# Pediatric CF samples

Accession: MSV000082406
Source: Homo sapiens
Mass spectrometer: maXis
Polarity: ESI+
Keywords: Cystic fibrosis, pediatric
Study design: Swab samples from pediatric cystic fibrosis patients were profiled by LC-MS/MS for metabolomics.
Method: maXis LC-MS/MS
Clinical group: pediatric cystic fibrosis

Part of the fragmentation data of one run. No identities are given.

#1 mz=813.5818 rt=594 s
m/e | intensity
99.0785 | 32
115.0795 | 25
117.0909 | 74
157.1216 | 28
159.1347 | 21
175.1318 | 95
176.1393 | 15
186.1240 | 15
197.1150 | 16
215.1416 | 14
215.1635 | 16
233.1730 | 100
244.1649 | 17
251.1822 | 20
273.1856 | 17
291.2125 | 62
302.7062 | 17
331.2147 | 18
349.2704 | 31
367.2684 | 38
389.2547 | 26
407.2956 | 23
447.2901 | 33
503.3181 | 22
505.3299 | 33
506.3360 | 15
523.3848 | 14
558.4189 | 16
561.3564 | 14
563.3751 | 30
621.4184 | 33
679.4658 | 17
795.5419 | 22
809.6836 | 18
811.0991 | 22
811.5846 | 21

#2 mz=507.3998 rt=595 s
m/e | intensity
93.0671 | 9
101.0584 | 6
137.0964 | 10
151.0350 | 6
223.1281 | 100
224.1315 | 14
231.2104 | 4
236.1322 | 4
271.2701 | 5
280.2617 | 4
311.2912 | 9
316.7890 | 4
337.1648 | 4
338.1096 | 6
396.2356 | 4
477.3632 | 3
504.3427 | 7
505.3777 | 12
507.3966 | 25

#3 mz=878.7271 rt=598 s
m/e | intensity
92.0554 | 6
133.1171 | 6
148.0864 | 7
190.9015 | 5
195.1366 | 6
199.1311 | 9
201.1277 | 5
226.1494 | 5
228.1776 | 6
273.1942 | 9
291.2748 | 10
308.7297 | 6
309.2767 | 100
310.2810 | 22
315.2830 | 6
316.2880 | 6
323.2636 | 7
328.6789 | 6
329.2478 | 7
353.2965 | 7
365.1396 | 8
393.0016 | 8
437.3600 | 6
469.3604 | 5
533.3795 | 68
534.3757 | 31
535.3869 | 14
564.3750 | 5
565.4258 | 5
603.5341 | 5
841.0510 | 6
874.6175 | 5
875.6354 | 9
876.5853 | 7
876.6459 | 8
878.7264 | 57

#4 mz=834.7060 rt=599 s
m/e | intensity
127.1487 | 8
133.0863 | 10
161.1560 | 5
177.1104 | 6
183.2126 | 5
237.1431 | 7
242.1765 | 5
257.1201 | 5
263.1243 | 5
309.2787 | 100
310.2827 | 30
311.2887 | 14
322.9983 | 5
333.9795 | 6
337.1008 | 11
341.0090 | 9
354.3125 | 5
369.0125 | 12
370.0811 | 6
397.0848 | 7
410.4106 | 5
423.3213 | 5
437.2204 | 6
443.0778 | 9
489.3497 | 5
491.3716 | 16
492.3721 | 9
509.1823 | 6
518.4033 | 5
519.3945 | 11
533.3840 | 14
550.4359 | 5
735.3949 | 9
832.5842 | 6
832.6680 | 6
834.7159 | 21

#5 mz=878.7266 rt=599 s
m/e | intensity
113.1345 | 6
127.1466 | 5
133.0720 | 6
135.1154 | 6
163.1437 | 6
177.1128 | 5
195.1216 | 8
223.0921 | 10
241.1993 | 5
265.1172 | 5
266.2243 | 5
277.1446 | 5
277.2101 | 6
309.2757 | 100
310.2841 | 26
316.2866 | 5
337.2517 | 6
349.2123 | 6
353.3029 | 10
365.1335 | 17
384.3837 | 6
449.3511 | 5
465.3569 | 8
533.3806 | 62
534.3818 | 18
535.3917 | 10
563.3661 | 5
573.4492 | 5
679.6024 | 11
697.6525 | 5
738.5199 | 6
820.5616 | 6
875.5065 | 7
875.6815 | 6
876.7073 | 5
878.7250 | 32

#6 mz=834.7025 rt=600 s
m/e | intensity
111.1216 | 6
133.0846 | 9
189.0845 | 6
210.0864 | 7
211.0935 | 6
236.8474 | 6
291.2116 | 9
292.1922 | 6
309.2771 | 100
310.2784 | 16
311.2873 | 13
312.2960 | 6
337.1024 | 14
351.0115 | 6
365.1433 | 12
369.0052 | 19
387.0283 | 9
397.0907 | 7
425.0833 | 7
445.2476 | 6
454.1381 | 6
475.3862 | 6
491.3837 | 6
492.3805 | 9
505.6584 | 6
512.2156 | 7
529.3680 | 6
537.2675 | 7
542.4199 | 6
659.4507 | 6
668.6134 | 6
735.4006 | 6
831.6160 | 11
832.5182 | 7
832.5881 | 7
834.7020 | 25

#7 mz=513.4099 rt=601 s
m/e | intensity
85.0356 | 5
95.0842 | 3
99.0454 | 3
101.0575 | 4
109.0643 | 3
109.1215 | 4
123.1173 | 3
129.0557 | 3
133.0979 | 3
135.1193 | 4
148.1206 | 4
149.0614 | 4
151.1083 | 10
159.1128 | 3
161.1367 | 4
163.1450 | 3
167.1026 | 3
181.1585 | 4
193.1231 | 3
207.1706 | 4
211.1975 | 3
221.1453 | 3
231.1220 | 4
233.1270 | 3
240.2636 | 4
255.2051 | 3
255.2279 | 3
265.1796 | 3
295.2177 | 3
469.3703 | 2
471.3779 | 3
511.3915 | 4
511.4898 | 3
513.4097 | 100

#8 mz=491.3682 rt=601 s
m/e | intensity
91.0554 | 6
111.0066 | 9
133.0995 | 9
142.9439 | 7
145.1004 | 6
149.0953 | 7
151.0980 | 6
163.1366 | 10
191.0869 | 8
205.1646 | 8
209.1188 | 10
210.1146 | 5
233.1144 | 8
277.2183 | 6
281.1359 | 5
289.1723 | 6
290.1913 | 6
319.2948 | 9
324.1624 | 5
337.1262 | 8
488.4160 | 7
489.2921 | 8
489.3499 | 6
491.3667 | 100

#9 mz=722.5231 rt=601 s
m/e | intensity
108.0856 | 12
111.1154 | 10
117.0935 | 23
155.1763 | 10
157.1183 | 11
175.1314 | 55
184.0760 | 10
233.1737 | 33
249.1245 | 11
283.2616 | 100
291.2194 | 19
306.2050 | 13
307.2649 | 13
315.2923 | 12
331.2021 | 13
331.2293 | 13
337.0966 | 15
338.1101 | 16
349.2493 | 15
389.2691 | 11
409.2621 | 18
418.3172 | 10
447.2917 | 18
466.8020 | 10
467.3046 | 24
467.8468 | 10
483.3549 | 10
563.3763 | 17
599.4303 | 11
677.4365 | 10
679.4630 | 11
706.6747 | 10
719.4598 | 23
719.5444 | 21
720.4863 | 30
720.6318 | 35

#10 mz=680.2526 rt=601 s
m/e | intensity
109.0973 | 4
227.2015 | 4
243.0983 | 3
255.2300 | 5
279.2057 | 3
337.1009 | 40
338.1080 | 9
365.1358 | 100
366.1386 | 11
677.4704 | 13
678.4806 | 4

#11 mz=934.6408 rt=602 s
m/e | intensity
117.0927 | 40
147.0435 | 29
155.0680 | 28
191.0209 | 25
223.1274 | 31
279.1958 | 27
293.2085 | 32
366.1675 | 24
441.2321 | 26
449.0677 | 26
450.0754 | 33
467.0774 | 69
471.2335 | 100
477.3519 | 33
527.3036 | 68
581.2167 | 27
582.2324 | 35
584.3630 | 30
589.3939 | 24
591.3893 | 24
591.4492 | 26
593.4042 | 43
637.3024 | 59
638.3072 | 57
653.2778 | 31
693.3669 | 63
731.4188 | 74
735.6655 | 25
749.4267 | 81
750.4163 | 44
805.5162 | 42
930.6475 | 28
931.6902 | 29
931.7250 | 37
932.5931 | 31
932.6636 | 68

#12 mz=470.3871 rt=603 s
m/e | intensity
97.0638 | 13
106.0656 | 21
128.0813 | 15
134.9861 | 18
135.1050 | 23
153.0858 | 16
165.0925 | 15
173.1296 | 15
177.1270 | 14
179.1070 | 13
188.9937 | 17
189.1295 | 19
201.0946 | 13
233.0853 | 14
261.1107 | 14
263.2325 | 16
270.2398 | 20
284.2156 | 12
337.1119 | 12
343.2193 | 12
357.2578 | 19
369.2372 | 14
467.3786 | 39
470.3898 | 100
